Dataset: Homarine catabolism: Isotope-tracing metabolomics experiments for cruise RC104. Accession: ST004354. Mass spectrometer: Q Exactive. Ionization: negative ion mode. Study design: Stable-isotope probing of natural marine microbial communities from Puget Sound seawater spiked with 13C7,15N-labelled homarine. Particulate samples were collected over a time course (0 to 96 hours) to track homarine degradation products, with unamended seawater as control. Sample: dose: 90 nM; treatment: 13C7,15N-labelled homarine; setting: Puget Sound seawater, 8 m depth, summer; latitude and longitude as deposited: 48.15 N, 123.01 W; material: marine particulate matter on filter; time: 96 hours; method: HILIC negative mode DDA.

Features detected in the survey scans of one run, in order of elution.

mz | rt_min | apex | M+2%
252.9297 | 5.36 | 2.2e4 | -
186.9048 | 5.36 | 1.5e4 | -
115.9194 | 5.36 | 1.5e4 | -
61.9836 | 5.40 | 5.3e4 | -
111.0550 | 5.40 | 4.4e4 | -
68.0128 | 5.40 | 3.4e4 | -
148.0505 | 5.40 | 3.1e4 | -
138.0660 | 5.40 | 2.2e4 | -
251.8220 | 5.40 | 1.6e4 | -
162.0661 | 5.40 | 1.3e4 | -
82.0397 | 5.42 | 8.5e4 | -
92.0240 | 5.42 | 7.3e4 | -
105.0444 | 5.42 | 7.1e4 | -
120.0554 | 5.42 | 6.8e4 | -
82.0285 | 5.42 | 6.8e4 | -
145.0507 | 5.42 | 6.6e4 | -
215.8368 | 5.42 | 5.4e4 | -
136.0504 | 5.42 | 5.3e4 | -
123.0551 | 5.42 | 5.1e4 | -
134.0347 | 5.42 | 4.7e4 | -
131.0351 | 5.42 | 4.7e4 | -
65.0131 | 5.42 | 4.7e4 | -
121.0506 | 5.42 | 4.6e4 | -
133.0507 | 5.42 | 4.2e4 | -
110.0346 | 5.42 | 4.1e4 | -
130.0398 | 5.42 | 3.6e4 | -
150.0661 | 5.42 | 3.6e4 | -
107.0237 | 5.42 | 3.4e4 | -
108.0553 | 5.42 | 3.3e4 | -
95.0237 | 5.42 | 3.1e4 | -
124.0503 | 5.42 | 3.0e4 | -
146.0712 | 5.42 | 2.4e4 | -
96.0553 | 5.42 | 2.2e4 | -
65.9971 | 5.42 | 2.1e4 | -
144.0556 | 5.42 | 1.9e4 | -
137.0344 | 5.42 | 1.9e4 | -
96.9103 | 5.42 | 1.8e4 | -
173.0817 | 5.42 | 1.6e4 | -
61.1150 | 5.44 | 1.0e5 | -
61.8611 | 5.44 | 2.0e4 | -
207.9442 | 5.44 | 1.8e4 | -
241.8984 | 5.46 | 4.1e4 | -
101.9795 | 5.46 | 3.8e4 | -
212.1322 | 5.46 | 3.1e4 | -
147.0651 | 5.48 | 2.0e4 | -
248.8930 | 5.48 | 1.6e4 | -
61.0171 | 5.51 | 8.2e4 | -
61.9902 | 5.51 | 4.0e4 | -
149.0596 | 5.51 | 1.4e4 | -
61.0364 | 5.56 | 3.3e4 | -
211.0663 | 5.57 | 1.4e4 | -
215.0819 | 5.60 | 1.8e4 | -
157.0505 | 5.61 | 2.6e4 | -
112.0503 | 5.61 | 2.3e4 | -
171.0660 | 5.61 | 2.3e4 | -
62.0126 | 5.61 | 1.7e4 | -
245.8943 | 5.61 | 1.5e4 | -
163.0614 | 5.61 | 1.5e4 | -
61.0360 | 5.64 | 4.3e4 | -
211.7863 | 5.64 | 1.3e4 | -
113.0231 | 5.66 | 1.5e4 | -
207.0656 | 5.68 | 5.7e4 | -
219.0865 | 5.68 | 2.2e4 | -
173.0445 | 5.68 | 1.8e4 | -
61.0007 | 5.70 | 1.1e5 | -
92.0240 | 5.70 | 5.2e4 | -
100.9447 | 5.70 | 1.9e4 | -
61.9837 | 5.73 | 2.7e4 | -
61.0138 | 5.73 | 2.1e4 | -
93.0080 | 5.79 | 1.5e4 | -
61.0171 | 5.81 | 6.5e4 | -
61.9612 | 5.81 | 1.7e4 | -
212.1237 | 5.81 | 1.6e4 | -
188.9384 | 5.84 | 2.5e4 | -
61.1150 | 5.88 | 9.1e4 | -
211.2793 | 5.88 | 4.4e4 | -
141.0294 | 5.88 | 1.6e4 | -
61.0175 | 5.92 | 7.3e4 | -
160.9482 | 5.92 | 2.1e4 | -
61.0256 | 5.92 | 1.7e4 | -
337.3300 | 5.92 | 1.7e4 | -
115.0055 | 5.95 | 1.4e4 | -
281.2482 | 5.97 | 1.6e4 | -
236.1241 | 5.97 | 1.6e4 | -
212.1224 | 6.01 | 1.8e4 | -
355.1868 | 6.01 | 1.4e4 | -
179.9574 | 6.04 | 1.9e4 | -
164.0342 | 6.04 | 1.4e4 | -
71.0125 | 6.06 | 1.2e5 | -
188.0592 | 6.06 | 3.5e4 | -
143.0562 | 6.06 | 3.1e4 | -
309.1122 | 6.06 | 2.1e4 | -
211.9111 | 6.08 | 4.6e4 | -
211.2781 | 6.08 | 3.9e4 | -
212.2363 | 6.08 | 3.8e4 | -
203.1030 | 6.08 | 2.3e4 | -
294.1790 | 6.10 | 1.6e4 | -
176.0319 | 6.10 | 1.4e4 | -
144.0597 | 6.12 | 1.1e5 | -
216.0247 | 6.12 | 3.1e4 | -
